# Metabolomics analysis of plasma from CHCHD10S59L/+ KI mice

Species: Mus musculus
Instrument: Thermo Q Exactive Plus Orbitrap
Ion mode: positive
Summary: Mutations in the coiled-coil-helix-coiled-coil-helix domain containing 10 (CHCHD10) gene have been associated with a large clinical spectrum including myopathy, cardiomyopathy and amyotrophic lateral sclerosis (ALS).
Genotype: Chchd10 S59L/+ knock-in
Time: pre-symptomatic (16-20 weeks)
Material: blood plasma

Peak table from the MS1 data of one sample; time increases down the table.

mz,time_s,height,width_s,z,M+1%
72.082,1,3.4e5,11,-,-
132.066,5,3.8e5,46,-,-
149.024,7,3.6e5,11,-,-
114.067,19,3.3e5,25,-,-
72.082,19,2.8e5,14,-,-
114.055,21,3.1e5,7,-,-
114.055,23,3.0e5,10,-,-
104.071,27,3.2e5,21,-,-
72.082,27,3.0e5,13,-,-
123.100,29,3.3e5,31,-,-
114.067,34,3.2e5,6,-,-
70.066,35,3.1e5,11,-,-
114.067,44,3.3e5,10,-,-
114.067,46,3.4e5,11,1,8
139.123,48,3.1e5,30,-,-
124.087,50,5.4e5,14,-,-
123.100,52,3.3e5,10,-,-
124.087,55,4.8e5,7,-,-
104.071,55,3.4e5,35,-,-
102.092,55,4.1e5,5,1,6
114.067,56,3.3e5,2,-,-
70.066,57,3.1e5,25,-,-
124.087,60,4.4e5,1,-,-
257.081,60,3.2e5,3,1,19
271.061,61,1.6e6,3,1,16
286.080,61,6.2e5,3,1,10
266.034,61,8.8e5,4,1,9
249.007,61,6.4e5,3,1,10
116.053,61,2.7e5,2,-,-
123.100,62,2.7e5,7,-,-
124.087,62,3.8e5,10,1,10
351.018,62,6.2e5,3,1,19
235.093,63,3.6e5,4,1,10
335.023,63,1.3e6,4,1,18
133.053,63,7.2e5,2,-,-
265.098,63,3.4e5,2,1,19
724.625,66,6.9e5,3,1,47
671.578,66,5.1e5,3,-,-
708.631,66,4.1e5,2,-,-
740.549,66,1.5e6,3,1,69
682.615,66,8.8e5,3,1,41
680.600,66,5.6e5,4,-,-
384.371,66,4.8e5,5,-,-
263.201,66,4.5e5,5,-,-
726.640,66,3.8e5,2,-,-
321.243,66,3.7e5,3,-,-
280.200,66,3.0e5,3,-,-
253.181,66,2.9e5,2,-,-
677.553,66,2.2e6,3,1,44
722.612,66,2.2e6,3,1,52
297.243,66,1.9e6,3,1,20
275.201,66,1.6e6,5,-,-
693.548,66,1.5e6,3,1,48
343.228,66,1.3e6,3,-,-
730.599,66,1.3e6,3,1,47
760.591,66,1.2e6,3,1,55
303.233,66,1.2e6,6,1,24
728.585,66,9.5e5,3,1,69
802.587,66,8.8e5,5,1,47
746.595,66,8.2e5,2,1,49
762.606,66,8.0e5,4,1,54
161.096,66,6.9e5,7,-,-
325.217,66,6.4e5,2,-,-
711.578,66,6.3e5,4,-,-
710.575,66,6.1e5,4,-,-
706.616,66,5.3e5,3,-,-
645.562,66,4.9e5,3,-,-
219.138,66,4.9e5,6,-,-
251.238,66,4.7e5,3,-,-
285.259,66,4.6e5,3,-,-
764.616,66,4.2e5,3,-,-
249.222,66,4.0e5,2,-,-
193.195,66,4.0e5,4,-,-
257.191,66,3.6e5,6,-,-
647.542,66,3.3e5,3,-,-
265.217,66,3.3e5,3,-,-
327.217,66,3.0e5,3,-,-
798.590,66,2.8e5,2,-,-
397.348,66,2.7e5,5,-,-
679.568,67,2.1e6,3,1,47
712.591,67,2.0e6,3,1,59
179.143,67,1.9e6,4,1,19
703.568,67,1.4e6,4,1,52
869.377,67,1.3e6,3,-,-
215.180,67,9.3e5,5,-,-
229.196,67,8.5e5,5,-,-
766.565,67,8.4e5,5,1,42
241.196,67,8.3e5,3,-,-
233.227,67,8.3e5,5,-,-
720.595,67,7.9e5,3,1,36
695.561,67,7.2e5,3,-,-
259.206,67,6.8e5,4,-,-
205.196,67,6.3e5,4,-,-
283.206,67,6.1e5,4,-,-
195.102,67,5.9e5,5,-,-
682.581,67,5.1e5,3,-,-
381.353,67,4.8e5,5,-,-
647.578,67,4.3e5,3,-,-
244.215,67,4.2e5,5,-,-
287.201,67,3.9e5,4,-,-
366.325,67,3.4e5,4,-,-
269.212,67,3.4e5,3,-,-
299.274,67,3.3e5,3,-,-
603.536,67,3.0e5,2,-,-
632.397,67,1.8e6,3,1,46
279.196,67,1.5e6,4,-,-
375.218,67,1.4e6,5,-,-
610.186,67,1.1e6,3,1,56
309.207,67,1.0e6,5,-,-
201.164,67,9.7e5,7,-,-
750.569,67,9.1e5,4,-,-
339.196,67,5.7e5,4,-,-
684.205,67,5.4e5,3,-,-
734.573,67,4.9e5,4,-,-
169.101,67,4.7e5,6,-,-
165.164,67,4.4e5,2,-,-
818.581,67,4.3e5,4,1,59
358.211,67,4.3e5,4,-,-
715.532,67,4.1e5,3,-,-
352.249,67,3.0e5,3,-,-
261.258,67,3.0e5,3,-,-
323.223,67,2.9e5,2,-,-
151.112,67,2.3e6,4,1,13
334.210,67,2.0e6,4,-,-
145.101,67,2.0e6,9,-,-
784.576,67,1.5e6,4,1,57
159.117,67,1.5e6,7,-,-
261.186,67,1.4e6,3,1,24
257.227,67,1.3e6,5,-,-
129.070,67,1.3e6,6,-,-
203.180,67,1.2e6,5,-,-
701.553,67,1.2e6,4,-,-
792.581,67,1.0e6,5,1,63
211.133,67,9.9e5,5,-,-
259.243,67,8.8e5,5,-,-
219.175,67,8.0e5,7,-,-
685.558,67,7.6e5,4,1,57
251.128,67,6.9e5,7,-,-
217.159,67,6.8e5,6,-,-
287.274,67,6.6e5,5,-,-
743.563,67,6.4e5,5,1,56
273.258,67,6.3e5,4,-,-
776.584,67,5.9e5,4,1,48
148.120,67,5.9e5,4,-,-
155.086,67,5.2e5,6,-,-
313.290,67,4.8e5,4,-,-
336.312,67,4.5e5,3,-,-
397.384,67,4.3e5,5,-,-
742.556,67,4.2e5,2,-,-
223.133,67,4.1e5,4,-,-
276.205,67,3.8e5,4,-,-
179.180,67,3.6e5,3,-,-
305.212,67,3.3e5,3,-,-
344.231,67,3.2e5,4,-,-
150.136,67,3.0e5,3,-,-
255.211,67,2.9e5,5,-,-
575.505,67,2.7e5,3,-,-
615.370,67,2.3e6,3,1,36
771.599,67,1.8e6,4,1,28
347.186,67,1.6e6,5,-,-
189.164,67,1.3e6,5,-,-
128.062,67,1.1e6,6,-,-
291.196,67,1.1e6,5,-,-
810.590,67,9.5e5,6,-,-
235.170,67,9.0e5,7,-,-
661.557,67,7.1e5,5,1,43
141.070,67,7.0e5,6,-,-
751.551,67,6.3e5,6,-,-
576.467,67,6.2e5,3,-,-
621.312,67,6.2e5,3,-,-
648.392,67,6.1e5,4,-,-
203.144,67,5.9e5,4,-,-
685.206,67,5.3e5,2,-,-
231.139,67,4.5e5,5,-,-
239.128,67,4.5e5,5,-,-
176.152,67,4.0e5,3,-,-
136.121,67,3.9e5,3,-,-
702.216,67,3.8e5,1,-,-
325.202,67,3.8e5,4,-,-
183.117,67,3.6e5,5,-,-
727.567,67,3.6e5,3,-,-
638.339,67,3.3e5,2,-,-
699.536,67,3.3e5,4,-,-
631.364,67,3.3e5,2,-,-
185.097,67,3.2e5,5,-,-
243.211,68,2.1e6,5,-,-
219.211,68,9.7e5,5,-,-
177.091,68,8.3e5,6,-,-
121.065,68,8.0e5,11,-,-
800.570,68,6.2e5,5,1,47
680.483,68,5.6e5,3,-,-
183.102,68,5.1e5,5,-,-
718.550,68,5.0e5,4,-,-
209.118,68,4.6e5,5,-,-
275.165,68,4.3e5,5,-,-
185.133,68,3.9e5,5,-,-
189.091,68,3.7e5,5,-,-
613.355,68,3.5e5,2,-,-
151.148,68,3.5e5,3,-,-
215.107,68,3.3e5,5,-,-
